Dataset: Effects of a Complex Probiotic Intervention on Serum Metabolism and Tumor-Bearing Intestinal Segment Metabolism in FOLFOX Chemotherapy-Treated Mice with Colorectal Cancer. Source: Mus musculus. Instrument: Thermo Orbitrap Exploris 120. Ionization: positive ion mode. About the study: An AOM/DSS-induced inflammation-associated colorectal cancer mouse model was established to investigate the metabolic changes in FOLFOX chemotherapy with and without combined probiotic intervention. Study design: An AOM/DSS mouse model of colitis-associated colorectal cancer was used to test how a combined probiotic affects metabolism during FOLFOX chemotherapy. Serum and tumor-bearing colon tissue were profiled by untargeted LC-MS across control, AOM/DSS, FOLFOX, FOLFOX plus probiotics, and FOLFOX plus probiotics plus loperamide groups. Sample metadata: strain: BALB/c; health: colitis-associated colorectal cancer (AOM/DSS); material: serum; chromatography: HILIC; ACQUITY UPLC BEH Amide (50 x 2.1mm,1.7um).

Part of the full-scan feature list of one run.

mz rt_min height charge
88.076 0.20 1.2e6 -
163.050 0.20 2.1e5 -
74.099 0.20 1.2e5 -
527.258 0.22 1.6e5 -
248.070 0.25 2.8e6 -
151.087 0.25 1.6e6 -
110.060 0.25 9.1e5 -
968.770 0.26 3.0e6 1
576.465 0.26 2.6e6 -
684.203 0.26 2.3e6 -
970.784 0.26 2.3e6 1
696.593 0.26 2.2e6 -
992.770 0.26 2.1e6 1
942.755 0.26 1.7e6 -
994.783 0.26 1.7e6 -
914.780 0.26 1.5e6 -
888.763 0.26 1.3e6 -
996.796 0.26 8.0e5 -
974.814 0.26 5.5e5 -
313.274 0.27 3.2e6 -
687.573 0.27 3.2e6 -
736.588 0.27 2.5e6 -
846.754 0.27 2.4e6 1
383.367 0.27 2.3e6 -
812.655 0.27 2.3e6 1
844.739 0.27 2.0e6 1
770.593 0.27 1.9e6 -
655.315 0.27 1.8e6 -
848.770 0.27 1.7e6 1
590.481 0.27 1.7e6 -
1012.773 0.27 1.6e6 -
868.739 0.27 1.5e6 -
786.588 0.27 1.2e6 -
293.211 0.27 1.1e6 -
618.477 0.27 8.4e5 -
335.222 0.27 7.8e5 -
317.211 0.27 7.8e5 -
706.540 0.27 6.7e5 -
381.352 0.27 5.5e5 -
244.191 0.28 2.1e6 -
395.365 0.28 1.3e6 -
614.480 0.28 1.0e6 -
397.381 0.28 9.1e5 -
175.148 0.28 4.3e5 -
294.243 0.29 2.6e6 -
237.149 0.29 1.2e6 -
277.216 0.29 8.6e5 -
312.238 0.30 1.2e6 -
526.431 0.30 8.2e5 -
820.627 0.31 3.2e6 -
742.574 0.31 3.0e6 1
724.526 0.31 2.9e6 1
822.640 0.31 2.7e6 1
819.610 0.31 2.6e6 -
92.845 0.31 2.1e6 -
854.570 0.31 2.1e6 1
318.300 0.31 2.0e6 -
770.562 0.31 1.9e6 -
848.655 0.31 1.9e6 1
748.582 0.31 1.8e6 -
768.552 0.31 1.7e6 1
85.843 0.31 1.7e6 -
84.395 0.31 1.6e6 -
92.510 0.31 1.6e6 -
771.573 0.31 1.5e6 -
860.616 0.31 1.4e6 1
804.593 0.31 1.4e6 -
90.291 0.31 1.4e6 -
846.637 0.31 1.2e6 1
189.645 0.31 1.2e6 -
84.733 0.31 1.2e6 -
858.597 0.31 1.1e6 1
362.326 0.31 9.6e5 -
85.955 0.31 9.6e5 -
849.615 0.31 9.5e5 -
88.958 0.31 9.5e5 -
801.658 0.31 8.4e5 1
816.588 0.31 7.5e5 -
872.557 0.31 7.3e5 -
193.098 0.31 5.5e5 -
828.551 0.32 3.0e6 1
848.557 0.32 2.9e6 1
822.538 0.32 2.4e6 1
754.573 0.32 2.4e6 1
844.525 0.32 2.3e6 1
750.540 0.32 2.3e6 1
81.619 0.32 2.2e6 -
824.658 0.32 2.0e6 1
720.591 0.32 1.9e6 1
794.566 0.32 1.7e6 -
728.559 0.32 1.6e6 -
718.574 0.32 1.2e6 1
856.582 0.32 1.0e6 1
87.736 0.32 9.7e5 -
852.684 0.32 7.9e5 -
730.573 0.34 1.3e6 -
86.728 0.34 1.1e6 -
787.678 0.34 1.0e6 -
829.617 0.34 5.3e5 -
731.608 0.35 2.6e6 1
785.653 0.35 2.4e6 -
799.669 0.35 2.0e6 -
729.593 0.35 1.6e6 -
259.151 0.35 1.5e6 -
701.559 0.35 1.5e6 -
295.211 0.35 1.3e6 -
875.788 0.35 1.0e6 1
833.650 0.35 9.6e5 -
757.624 0.35 9.3e5 -
901.804 0.35 9.0e5 1
90.410 0.35 6.9e5 -
78.175 0.35 5.9e5 -
725.561 0.35 5.6e5 -
275.125 0.35 3.7e5 -
848.767 0.35 3.6e5 -
717.592 0.35 3.4e5 -
186.149 0.35 3.0e5 -
78.287 0.35 2.3e5 -
111.092 0.35 1.9e5 -
149.023 0.36 3.9e5 -
776.232 0.36 3.3e5 1
727.575 0.36 2.7e5 -
300.289 0.36 1.9e5 -
172.133 0.37 9.8e5 -
193.143 0.37 7.6e5 -
347.221 0.37 5.4e5 -
610.184 0.37 4.5e5 -
703.213 0.37 2.5e5 -
704.213 0.37 2.1e5 -
686.201 0.37 2.0e5 -
850.250 0.37 1.8e5 -
99.092 0.38 9.7e5 -
86.096 0.38 5.8e5 -
90.091 0.38 5.2e5 -
99.055 0.38 4.4e5 -
349.201 0.38 4.1e5 -
419.243 0.38 4.1e5 -
684.203 0.38 3.9e5 -
629.195 0.38 2.3e5 -
104.071 0.38 2.2e5 -
279.093 0.38 1.9e5 -
281.196 0.39 2.9e6 -
346.168 0.39 2.7e6 -
184.060 0.39 2.7e6 -
316.144 0.39 8.2e5 -
298.222 0.39 7.6e5 -
347.258 0.39 7.2e5 -
114.066 0.39 6.9e5 -
137.071 0.39 6.6e5 -
466.353 0.39 6.2e5 -
147.055 0.39 6.1e5 -
144.081 0.39 5.8e5 -
148.039 0.39 4.9e5 -
261.110 0.39 4.8e5 -
381.311 0.39 4.7e5 -
132.044 0.39 4.1e5 -
314.129 0.39 3.8e5 -
132.102 0.39 3.6e5 -
312.113 0.39 3.5e5 -
540.446 0.39 2.9e5 -
628.499 0.39 2.8e5 -
161.117 0.39 2.8e5 -
357.183 0.40 3.2e6 -
117.102 0.40 2.6e6 -
364.285 0.40 2.2e6 -
245.136 0.40 2.0e6 -
345.242 0.40 1.9e6 -
321.242 0.40 1.7e6 -
255.065 0.40 1.7e6 -
179.128 0.40 1.6e6 -
88.076 0.40 1.4e6 -
165.091 0.40 1.2e6 -
146.060 0.40 1.1e6 -
220.108 0.40 1.0e6 -
157.076 0.40 9.6e5 -
219.076 0.40 9.5e5 -
114.091 0.40 9.4e5 -
103.075 0.40 8.1e5 -
270.191 0.40 6.6e5 -
253.164 0.40 6.4e5 -
159.092 0.40 5.4e5 -
168.069 0.40 5.1e5 -
201.110 0.40 3.4e5 -
187.087 0.40 3.4e5 -
147.102 0.40 3.3e5 -
658.510 0.40 3.1e5 -
482.405 0.40 2.8e5 -
584.473 0.40 2.5e5 -
267.180 0.41 3.0e6 -
172.063 0.41 2.2e6 -
277.216 0.41 1.8e6 -
295.227 0.41 1.6e6 -
285.221 0.41 1.4e6 -
315.160 0.41 1.3e6 -
187.144 0.41 1.3e6 -
768.552 0.41 1.0e6 -
172.087 0.41 1.0e6 -
742.537 0.41 9.5e5 -
741.526 0.41 8.5e5 -
108.056 0.41 6.3e5 -
